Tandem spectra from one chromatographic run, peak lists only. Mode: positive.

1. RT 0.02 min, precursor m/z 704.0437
84.081 (8), 602.024 (18), 622.028 (4), 644.009 (100), 645.012 (12)

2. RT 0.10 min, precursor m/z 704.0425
84.082 (7), 602.025 (23), 622.034 (5), 644.009 (100), 645.006 (13)

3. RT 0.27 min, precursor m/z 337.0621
132.003 (47), 138.053 (11), 146.019 (39), 160.034 (8), 175.045 (23), 178.009 (22), 203.077 (27), 204.024 (65), 217.057 (9), 221.052 (13), 233.051 (19), 261.046 (13), 279.056 (68), 337.061 (100)

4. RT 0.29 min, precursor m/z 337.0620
132.003 (43), 136.075 (17), 138.052 (10), 146.019 (43), 175.045 (16), 178.008 (20), 203.076 (29), 204.024 (71), 221.049 (13), 221.087 (8), 233.051 (27), 261.048 (14), 279.056 (74), 337.061 (100)

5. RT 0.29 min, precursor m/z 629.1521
204.026 (3), 315.079 (12), 337.062 (100), 338.065 (12)

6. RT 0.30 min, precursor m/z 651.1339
160.060 (7), 209.104 (7), 293.097 (7), 315.079 (100), 316.088 (8), 317.058 (12), 331.051 (13), 355.211 (7), 359.043 (76), 360.052 (8), 430.171 (9), 431.172 (13), 648.318 (15), 649.322 (9)

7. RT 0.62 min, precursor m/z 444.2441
70.067 (5), 86.095 (6), 120.083 (4), 133.060 (10), 142.123 (9), 171.116 (4), 187.142 (8), 199.111 (4), 213.088 (26), 230.113 (100), 231.118 (13)

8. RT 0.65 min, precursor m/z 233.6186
70.030 (5), 84.045 (6), 84.083 (27), 120.081 (100), 121.086 (12), 129.107 (6), 130.084 (22), 132.076 (9), 136.075 (7), 142.065 (5), 147.111 (11), 159.092 (11), 170.058 (7), 177.104 (14)

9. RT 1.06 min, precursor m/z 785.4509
171.152 (5), 199.144 (6), 258.149 (4), 275.176 (4), 309.159 (7), 313.187 (10), 327.170 (7), 410.240 (5), 455.262 (6), 473.271 (33), 474.272 (9), 587.320 (14), 588.316 (5), 785.454 (100)

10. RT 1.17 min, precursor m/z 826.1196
188.071 (33), 189.074 (4), 205.098 (13), 622.030 (100), 623.029 (13)

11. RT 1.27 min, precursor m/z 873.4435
175.119 (4), 257.980 (3), 303.178 (2), 304.186 (2), 314.174 (2), 329.158 (2), 673.363 (2), 674.374 (3), 699.333 (2), 870.382 (4), 873.441 (100)

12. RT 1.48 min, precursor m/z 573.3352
157.132 (7), 158.094 (4), 175.121 (23), 215.104 (12), 271.178 (7), 286.138 (9), 342.212 (6), 359.241 (22), 360.239 (10), 573.336 (100)

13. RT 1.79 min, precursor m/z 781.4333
157.086 (8), 159.068 (5), 175.119 (6), 192.076 (6), 209.102 (11), 308.170 (6), 359.244 (16), 360.243 (5), 372.188 (4), 423.203 (9), 494.242 (6), 781.430 (100)

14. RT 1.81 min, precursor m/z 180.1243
77.040 (17), 95.047 (7), 105.034 (100), 106.038 (10), 120.084 (5), 128.942 (5)

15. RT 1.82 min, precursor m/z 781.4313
157.082 (14), 192.076 (6), 209.105 (6), 224.035 (5), 243.134 (8), 308.174 (5), 359.236 (8), 781.431 (100)

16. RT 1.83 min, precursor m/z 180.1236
77.040 (27), 95.047 (4), 105.034 (100), 106.038 (11), 113.965 (5), 120.079 (3)

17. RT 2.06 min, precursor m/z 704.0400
201.121 (5), 229.116 (17), 248.160 (16), 363.185 (10), 476.281 (9), 602.026 (12), 605.308 (6), 622.023 (5), 644.009 (100), 645.013 (23)

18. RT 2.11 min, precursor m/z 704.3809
84.082 (5), 201.125 (11), 229.118 (32), 248.163 (25), 345.179 (7), 363.188 (17), 457.225 (8), 476.274 (15), 477.278 (7), 558.233 (5), 602.030 (11), 644.007 (100), 645.008 (15), 704.383 (56)

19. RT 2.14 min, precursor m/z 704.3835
129.107 (9), 147.114 (6), 201.123 (12), 229.119 (42), 248.161 (26), 363.188 (14), 364.187 (6), 476.269 (13), 477.270 (6), 602.024 (17), 622.025 (10), 644.011 (100), 645.009 (16), 704.380 (82)

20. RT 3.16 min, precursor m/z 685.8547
84.045 (4), 86.098 (5), 102.055 (5), 175.118 (8), 197.130 (4), 215.140 (15), 243.133 (6), 259.142 (4), 389.251 (4), 500.273 (4), 622.027 (6), 676.849 (7), 677.844 (4), 685.854 (100)

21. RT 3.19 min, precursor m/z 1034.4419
360.154 (10), 447.190 (10), 516.208 (8), 533.240 (8), 551.245 (8), 617.259 (10), 634.285 (9), 686.283 (10), 704.294 (12), 721.319 (9), 759.316 (10), 1016.434 (14), 1017.433 (8), 1034.443 (100)

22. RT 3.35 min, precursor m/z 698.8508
129.101 (8), 136.076 (22), 171.075 (7), 178.087 (7), 223.108 (100), 224.110 (8), 226.156 (23), 251.103 (29), 276.154 (10), 320.125 (11), 373.209 (30), 487.253 (9), 588.303 (11), 687.366 (13)

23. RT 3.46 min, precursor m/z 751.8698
104.053 (5), 158.096 (3), 175.119 (9), 203.102 (9), 215.140 (4), 233.097 (7), 259.142 (4), 261.093 (11), 389.251 (4), 500.763 (3), 518.292 (10), 621.828 (4), 659.321 (4), 751.870 (100)

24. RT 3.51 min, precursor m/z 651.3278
110.072 (12), 166.061 (11), 167.093 (20), 175.119 (22), 195.088 (24), 211.120 (17), 222.089 (18), 239.114 (100), 240.117 (14), 288.203 (11), 352.199 (41), 417.246 (11), 423.235 (14), 651.325 (14)

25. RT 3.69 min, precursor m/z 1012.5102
169.098 (6), 266.150 (4), 363.205 (4), 405.249 (4), 573.345 (3), 650.314 (4), 660.373 (4), 747.369 (13), 748.373 (5), 844.420 (93), 845.424 (39), 846.428 (11), 1012.510 (100)

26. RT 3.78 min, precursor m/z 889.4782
201.124 (6), 229.119 (12), 269.124 (15), 270.132 (3), 388.199 (8), 399.171 (3), 409.234 (3), 416.194 (12), 465.255 (4), 545.281 (6), 562.299 (84), 563.302 (25), 564.304 (4), 889.479 (100)

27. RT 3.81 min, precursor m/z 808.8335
175.119 (23), 256.094 (43), 313.113 (39), 428.141 (23), 442.156 (30), 445.252 (74), 574.294 (54), 645.330 (100), 646.333 (34), 758.414 (48), 759.418 (20), 759.843 (35), 760.344 (21), 808.830 (36)

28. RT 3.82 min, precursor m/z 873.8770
156.077 (14), 213.098 (16), 230.077 (12), 240.133 (17), 268.129 (12), 337.151 (14), 382.174 (18), 440.239 (12), 497.198 (19), 527.268 (41), 674.338 (25), 740.291 (19), 865.366 (14), 873.876 (100)

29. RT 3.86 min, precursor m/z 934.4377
217.083 (34), 288.118 (39), 316.114 (33), 387.152 (23), 474.184 (25), 514.176 (26), 532.188 (34), 585.218 (25), 603.228 (47), 672.250 (36), 690.253 (55), 785.329 (62), 803.341 (45), 934.434 (100)

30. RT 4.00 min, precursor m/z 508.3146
86.097 (13), 114.092 (6), 129.103 (7), 143.119 (6), 147.114 (8), 159.114 (100), 160.117 (8), 171.114 (8), 186.089 (13), 187.109 (21), 248.162 (16), 299.174 (12), 356.195 (8), 418.269 (11)

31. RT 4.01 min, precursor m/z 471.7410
86.097 (78), 110.072 (95), 120.082 (64), 132.103 (31), 159.092 (52), 165.078 (15), 169.078 (15), 173.130 (15), 296.153 (100), 297.156 (23), 306.122 (45), 324.147 (83), 325.152 (25), 435.182 (25)

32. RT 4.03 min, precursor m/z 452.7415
70.066 (52), 86.097 (31), 112.088 (27), 120.082 (51), 157.103 (20), 157.135 (48), 209.141 (20), 226.121 (21), 237.136 (27), 263.141 (100), 264.144 (25), 361.194 (19), 371.210 (21), 408.239 (35)

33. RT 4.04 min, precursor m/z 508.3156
86.098 (11), 101.072 (7), 120.082 (8), 129.103 (11), 143.119 (8), 159.114 (100), 160.118 (7), 171.114 (8), 186.090 (12), 187.109 (26), 248.162 (15), 299.174 (15), 356.199 (7), 418.272 (9)

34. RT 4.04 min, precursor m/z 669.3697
120.082 (81), 132.077 (16), 136.077 (100), 137.081 (10), 175.121 (32), 243.111 (27), 283.147 (83), 284.149 (14), 311.141 (23), 425.185 (18), 442.214 (14), 481.323 (17), 498.342 (37), 599.392 (12)

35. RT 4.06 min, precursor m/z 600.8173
86.098 (20), 120.082 (100), 121.086 (11), 136.077 (8), 147.114 (8), 233.167 (64), 234.171 (11), 243.137 (10), 248.163 (15), 259.096 (8), 261.163 (18), 272.163 (10), 411.229 (11), 540.272 (8)

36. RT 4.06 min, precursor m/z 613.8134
86.098 (37), 110.073 (24), 120.083 (81), 143.120 (43), 157.136 (100), 171.115 (20), 185.130 (46), 242.153 (38), 255.148 (37), 312.172 (24), 329.195 (26), 416.231 (81), 468.209 (19), 531.258 (33)

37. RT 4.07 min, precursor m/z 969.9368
201.091 (41), 217.085 (100), 288.125 (62), 316.120 (37), 811.373 (36), 822.364 (84), 822.865 (73), 823.362 (34), 916.443 (36), 928.442 (57), 928.940 (62), 929.450 (34), 967.958 (93), 969.935 (73)

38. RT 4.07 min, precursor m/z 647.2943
86.098 (22), 110.073 (23), 120.083 (18), 173.094 (9), 173.130 (100), 174.134 (16), 175.122 (10), 189.089 (11), 201.090 (14), 201.126 (38), 217.084 (13), 252.112 (12), 272.164 (11), 322.191 (13)

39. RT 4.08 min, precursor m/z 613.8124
86.098 (52), 110.073 (24), 120.082 (88), 143.120 (51), 157.135 (100), 171.115 (21), 185.130 (45), 242.153 (43), 255.148 (44), 312.169 (21), 329.196 (26), 416.230 (85), 531.258 (36), 553.262 (18)

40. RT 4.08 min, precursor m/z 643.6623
86.098 (12), 110.072 (18), 173.095 (8), 173.130 (100), 174.133 (8), 175.122 (9), 195.090 (6), 201.090 (12), 201.125 (32), 252.112 (10), 272.163 (9), 322.191 (12), 365.197 (6), 580.279 (8)

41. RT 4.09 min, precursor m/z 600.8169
86.098 (24), 120.082 (100), 121.085 (9), 129.103 (8), 136.078 (8), 159.078 (9), 233.168 (56), 234.170 (9), 243.137 (12), 248.164 (13), 261.163 (13), 272.164 (10), 411.229 (11), 540.273 (9)

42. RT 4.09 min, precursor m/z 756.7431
86.099 (8), 101.071 (8), 129.103 (5), 173.130 (100), 174.133 (8), 183.151 (5), 201.125 (35), 240.136 (7), 258.145 (13), 327.172 (8), 329.188 (5), 345.178 (7), 440.251 (6), 511.292 (6)

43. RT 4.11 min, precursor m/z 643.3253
86.097 (13), 110.072 (21), 173.093 (7), 173.130 (100), 174.133 (9), 175.122 (8), 201.087 (9), 201.125 (36), 252.111 (12), 272.162 (8), 322.190 (11), 337.201 (7), 365.197 (6), 580.276 (8)

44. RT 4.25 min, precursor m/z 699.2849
120.081 (100), 121.084 (10), 159.077 (10), 177.087 (85), 207.113 (13), 230.076 (8), 235.108 (18), 240.135 (19), 244.093 (8), 268.130 (11), 324.154 (10), 337.151 (9), 382.173 (10), 497.200 (11)

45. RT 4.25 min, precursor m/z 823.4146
110.072 (38), 175.119 (14), 225.099 (20), 322.116 (26), 340.126 (44), 409.149 (19), 427.158 (38), 522.231 (20), 722.385 (13), 791.416 (16), 791.918 (11), 814.407 (11), 814.911 (11), 823.414 (100)

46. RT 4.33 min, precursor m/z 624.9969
120.081 (3), 477.990 (5), 540.007 (12), 558.017 (3), 622.029 (100), 623.032 (19)

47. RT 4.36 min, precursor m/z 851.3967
86.096 (20), 175.119 (15), 187.145 (48), 212.102 (18), 215.139 (57), 344.181 (100), 345.185 (17), 457.266 (34), 471.182 (39), 585.264 (51), 585.766 (44), 586.270 (21), 682.281 (21), 683.282 (16)

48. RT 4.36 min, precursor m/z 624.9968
477.991 (5), 540.007 (12), 558.017 (4), 622.028 (100), 623.031 (19)

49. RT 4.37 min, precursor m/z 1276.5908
187.145 (22), 215.140 (48), 344.182 (100), 345.184 (22), 457.266 (24), 471.184 (33), 472.168 (19), 1048.464 (29), 1048.957 (36), 1049.451 (17), 1169.518 (45), 1170.527 (38), 1171.515 (16), 1276.580 (28)

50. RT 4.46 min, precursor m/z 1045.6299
169.135 (3), 197.128 (5), 310.214 (5), 324.229 (3), 381.215 (5), 423.299 (4), 439.255 (7), 510.256 (4), 623.339 (5), 665.423 (2), 798.351 (2), 819.461 (12), 820.464 (5), 1045.629 (100)

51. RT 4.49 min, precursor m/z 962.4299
189.087 (33), 201.087 (31), 217.082 (100), 288.120 (61), 294.149 (32), 316.114 (37), 417.163 (30), 514.233 (53), 532.189 (28), 603.226 (29), 642.292 (26), 773.332 (30), 785.333 (27), 962.430 (58)

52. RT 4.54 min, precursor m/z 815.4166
110.072 (34), 175.119 (13), 225.099 (17), 322.115 (24), 340.126 (39), 409.148 (17), 427.158 (31), 522.232 (15), 540.243 (10), 714.387 (14), 714.890 (10), 806.412 (11), 806.912 (13), 815.416 (100)

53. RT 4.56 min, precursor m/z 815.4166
110.071 (37), 175.120 (16), 225.099 (20), 322.115 (24), 340.125 (42), 409.146 (15), 427.157 (35), 522.231 (18), 540.239 (10), 714.387 (12), 714.888 (12), 806.413 (12), 806.910 (11), 815.416 (100)

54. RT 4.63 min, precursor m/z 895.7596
86.096 (29), 120.082 (56), 226.120 (28), 233.165 (89), 244.166 (50), 261.162 (32), 270.109 (36), 699.267 (28), 723.441 (33), 760.400 (85), 761.400 (33), 811.362 (99), 811.865 (100), 812.366 (40)

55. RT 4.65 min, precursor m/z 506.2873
84.080 (8), 86.098 (9), 120.081 (100), 121.085 (7), 129.102 (20), 132.103 (6), 217.097 (9), 217.134 (21), 219.147 (7), 226.118 (7), 245.128 (28), 279.171 (10), 280.167 (7), 344.195 (9)

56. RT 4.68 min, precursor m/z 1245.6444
373.208 (100), 449.239 (38), 487.253 (40), 502.266 (51), 520.278 (64), 588.299 (51), 615.351 (59), 633.364 (86), 687.367 (60), 728.434 (35), 746.444 (61), 815.467 (42), 833.480 (56), 1245.649 (59)

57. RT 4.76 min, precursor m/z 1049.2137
171.114 (10), 284.199 (9), 367.236 (8), 427.202 (10), 507.270 (11), 569.331 (100), 570.333 (34), 678.857 (11), 714.374 (14), 714.872 (9), 997.538 (20), 998.540 (12), 1013.535 (20), 1014.536 (13)

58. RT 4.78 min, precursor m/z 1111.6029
279.136 (52), 366.166 (31), 449.241 (36), 520.279 (47), 615.350 (55), 633.358 (93), 634.365 (37), 702.380 (47), 728.432 (32), 746.443 (74), 815.463 (83), 833.478 (100), 834.480 (61), 1111.598 (79)

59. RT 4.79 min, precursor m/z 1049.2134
171.113 (8), 284.198 (7), 385.244 (7), 423.224 (9), 427.199 (9), 480.313 (9), 569.331 (100), 570.333 (27), 679.345 (7), 714.374 (11), 997.537 (21), 998.548 (11), 1013.536 (19), 1014.546 (7)

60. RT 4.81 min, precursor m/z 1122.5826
212.103 (24), 325.189 (40), 396.225 (27), 525.266 (34), 539.321 (20), 610.355 (23), 672.336 (17), 739.399 (30), 886.467 (32), 908.450 (44), 909.453 (24), 957.505 (33), 958.504 (19), 1122.584 (100)

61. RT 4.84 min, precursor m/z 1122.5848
212.105 (36), 325.187 (45), 396.225 (30), 525.265 (28), 539.320 (25), 610.354 (20), 739.400 (40), 886.462 (36), 887.465 (19), 908.454 (58), 909.453 (26), 957.497 (37), 958.506 (22), 1122.581 (100)

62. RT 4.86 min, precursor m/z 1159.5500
245.096 (12), 302.151 (13), 376.191 (100), 377.194 (22), 378.186 (8), 449.218 (11), 463.224 (32), 536.255 (15), 610.288 (8), 784.367 (14), 911.437 (44), 912.434 (28), 913.440 (10), 1159.549 (76)

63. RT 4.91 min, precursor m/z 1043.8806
120.081 (9), 171.113 (10), 385.246 (9), 499.273 (9), 569.329 (100), 570.332 (29), 571.335 (9), 678.856 (13), 679.355 (8), 714.370 (20), 714.875 (16), 997.539 (57), 998.543 (32), 999.544 (10)

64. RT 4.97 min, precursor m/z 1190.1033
247.112 (100), 248.116 (12), 360.198 (11), 678.851 (11), 714.373 (22), 714.868 (22), 779.894 (11), 974.488 (11), 975.490 (11), 1010.013 (13), 1010.509 (11), 1011.012 (11), 1066.548 (12), 1067.056 (12)

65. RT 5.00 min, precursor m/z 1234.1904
300.153 (18), 312.194 (21), 390.202 (19), 444.283 (72), 445.284 (22), 463.183 (32), 505.229 (21), 524.344 (21), 576.269 (100), 577.271 (25), 661.355 (23), 689.354 (93), 690.353 (35), 1234.197 (41)

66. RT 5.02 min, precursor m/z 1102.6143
169.133 (16), 197.128 (12), 299.173 (31), 300.175 (10), 310.215 (19), 412.253 (15), 439.255 (33), 608.376 (16), 609.377 (11), 691.367 (66), 692.369 (22), 721.459 (10), 850.506 (12), 1102.615 (100)

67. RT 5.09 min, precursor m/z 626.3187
120.081 (5), 357.698 (6), 422.217 (8), 465.733 (5), 478.994 (4), 541.009 (10), 562.272 (6), 562.773 (5), 617.315 (5), 617.811 (4), 622.030 (5), 623.033 (100), 624.034 (24), 626.318 (20)

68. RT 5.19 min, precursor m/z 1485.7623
325.188 (17), 396.226 (16), 525.269 (20), 739.399 (20), 886.468 (27), 957.506 (41), 958.506 (19), 1104.570 (38), 1105.577 (23), 1271.634 (16), 1286.677 (28), 1287.681 (19), 1304.687 (18), 1485.763 (100)

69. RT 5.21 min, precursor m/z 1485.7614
325.188 (19), 525.267 (23), 739.397 (24), 886.467 (29), 957.505 (43), 958.509 (22), 1104.573 (41), 1105.572 (23), 1191.604 (17), 1271.631 (17), 1286.682 (25), 1287.680 (18), 1304.689 (20), 1485.764 (100)

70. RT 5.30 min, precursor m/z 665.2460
187.087 (13), 188.071 (61), 205.098 (30), 233.093 (32), 291.099 (14), 315.097 (91), 315.135 (100), 316.101 (18), 316.136 (29), 333.108 (30), 443.146 (40), 511.199 (29), 529.202 (22), 622.025 (14)

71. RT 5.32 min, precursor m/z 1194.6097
101.071 (18), 221.129 (12), 244.165 (57), 249.124 (20), 377.182 (100), 378.186 (25), 391.234 (47), 392.237 (15), 490.266 (47), 491.270 (17), 500.252 (12), 518.261 (16), 875.930 (11), 1007.520 (23)

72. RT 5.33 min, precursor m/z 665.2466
188.070 (54), 205.097 (17), 233.094 (32), 315.097 (82), 315.132 (100), 316.102 (19), 316.137 (20), 333.104 (24), 341.114 (19), 443.144 (39), 489.316 (44), 490.322 (19), 511.196 (20), 529.206 (34)

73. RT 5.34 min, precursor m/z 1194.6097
221.127 (22), 244.166 (61), 328.166 (15), 377.184 (100), 378.187 (19), 391.232 (52), 419.192 (13), 490.267 (49), 500.253 (14), 518.262 (12), 638.351 (14), 989.507 (15), 1007.514 (13), 1008.523 (15)

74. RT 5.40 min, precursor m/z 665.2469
172.077 (19), 188.071 (42), 229.098 (27), 233.092 (26), 315.098 (100), 315.135 (61), 443.145 (65), 444.148 (19), 467.207 (19), 511.197 (69), 512.200 (32), 528.200 (33), 529.207 (63), 530.210 (25)

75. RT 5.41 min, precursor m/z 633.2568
129.101 (4), 143.119 (3), 188.070 (4), 205.097 (5), 271.104 (4), 297.130 (4), 299.140 (100), 300.140 (17), 301.151 (5), 326.131 (4), 327.133 (7), 427.153 (17), 429.163 (8), 633.252 (5)

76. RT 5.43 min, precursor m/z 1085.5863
169.134 (63), 197.129 (30), 310.213 (34), 367.235 (20), 395.231 (47), 439.256 (77), 492.282 (23), 563.355 (29), 591.351 (78), 592.354 (29), 691.367 (100), 692.368 (35), 704.435 (27), 833.477 (20)

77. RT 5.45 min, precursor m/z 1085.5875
169.135 (73), 197.128 (33), 310.213 (43), 395.231 (58), 439.257 (79), 440.260 (24), 492.281 (19), 526.286 (19), 563.356 (27), 591.350 (70), 592.353 (20), 691.365 (100), 692.371 (34), 704.432 (27)

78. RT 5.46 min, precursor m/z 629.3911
253.195 (7), 255.213 (5), 299.141 (24), 363.305 (15), 364.309 (4), 381.314 (100), 382.317 (37), 399.326 (51), 400.326 (13), 401.333 (4), 417.335 (17), 418.341 (5), 427.148 (4), 557.349 (4)

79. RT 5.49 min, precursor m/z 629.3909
159.118 (7), 173.133 (6), 213.165 (10), 253.195 (7), 255.209 (6), 299.139 (18), 301.115 (7), 363.303 (10), 381.315 (100), 382.320 (25), 399.325 (43), 400.331 (8), 417.336 (15), 557.346 (9)

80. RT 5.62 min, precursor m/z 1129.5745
141.103 (6), 169.097 (21), 270.144 (18), 288.155 (100), 289.159 (12), 400.219 (4), 416.215 (6), 472.240 (6), 571.308 (7), 574.278 (5), 687.366 (5), 816.414 (5), 832.418 (5), 945.500 (5)

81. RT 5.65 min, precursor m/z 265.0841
152.062 (14), 165.070 (18), 166.076 (9), 167.086 (100), 168.089 (12)

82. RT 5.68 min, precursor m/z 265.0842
152.062 (14), 165.070 (23), 166.077 (9), 167.086 (100), 168.089 (13)

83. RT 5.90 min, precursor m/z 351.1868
120.078 (6), 130.069 (3), 144.102 (29), 145.105 (5), 156.082 (4), 167.075 (5), 168.081 (100), 169.087 (16), 170.092 (4), 185.100 (3), 212.115 (3)

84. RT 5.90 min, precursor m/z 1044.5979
295.184 (3), 323.196 (23), 324.199 (3), 381.211 (11), 382.212 (4), 422.263 (22), 423.273 (10), 492.245 (3), 535.348 (12), 569.344 (4), 623.342 (8), 664.389 (6), 819.491 (3), 1044.602 (100)

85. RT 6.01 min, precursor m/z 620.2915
167.118 (14), 289.945 (7), 331.954 (10), 351.962 (6), 393.971 (22), 413.977 (12), 415.973 (13), 455.988 (16), 457.982 (6), 475.996 (20), 477.990 (37), 540.006 (100), 541.007 (9), 558.017 (30)

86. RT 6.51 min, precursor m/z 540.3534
86.098 (16), 112.075 (5), 182.153 (3), 346.310 (18), 347.316 (3), 363.286 (3), 364.322 (100), 365.325 (27), 366.328 (4)

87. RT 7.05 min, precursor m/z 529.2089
205.098 (8), 319.221 (8), 334.122 (13), 335.193 (9), 341.112 (9), 353.197 (9), 394.139 (13), 437.157 (10), 457.188 (20), 467.212 (8), 470.198 (8), 501.213 (14), 511.195 (15), 529.210 (100)

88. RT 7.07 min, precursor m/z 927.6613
317.180 (31), 318.182 (6), 335.190 (100), 336.193 (20), 341.207 (6), 353.201 (97), 354.204 (19), 371.212 (14), 595.403 (54), 596.407 (24), 613.414 (28), 614.418 (12), 631.424 (30), 632.428 (12)

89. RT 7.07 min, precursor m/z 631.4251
317.179 (38), 318.183 (6), 335.190 (100), 336.194 (17), 353.200 (78), 354.204 (17)

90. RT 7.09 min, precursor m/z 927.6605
317.179 (30), 335.190 (100), 336.193 (18), 341.206 (7), 353.200 (93), 354.204 (14), 371.211 (15), 372.216 (5), 595.404 (53), 596.409 (22), 613.414 (29), 614.417 (10), 631.426 (23), 632.426 (11)

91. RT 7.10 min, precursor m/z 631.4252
317.179 (41), 318.182 (8), 335.190 (100), 336.193 (20), 337.194 (4), 353.201 (96), 354.204 (18)

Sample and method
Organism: Homo sapiens
Mass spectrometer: maXis
This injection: material: blood plasma; mdd onset: After HIV; clinical group: HIV+, Lifetime MDD
Project: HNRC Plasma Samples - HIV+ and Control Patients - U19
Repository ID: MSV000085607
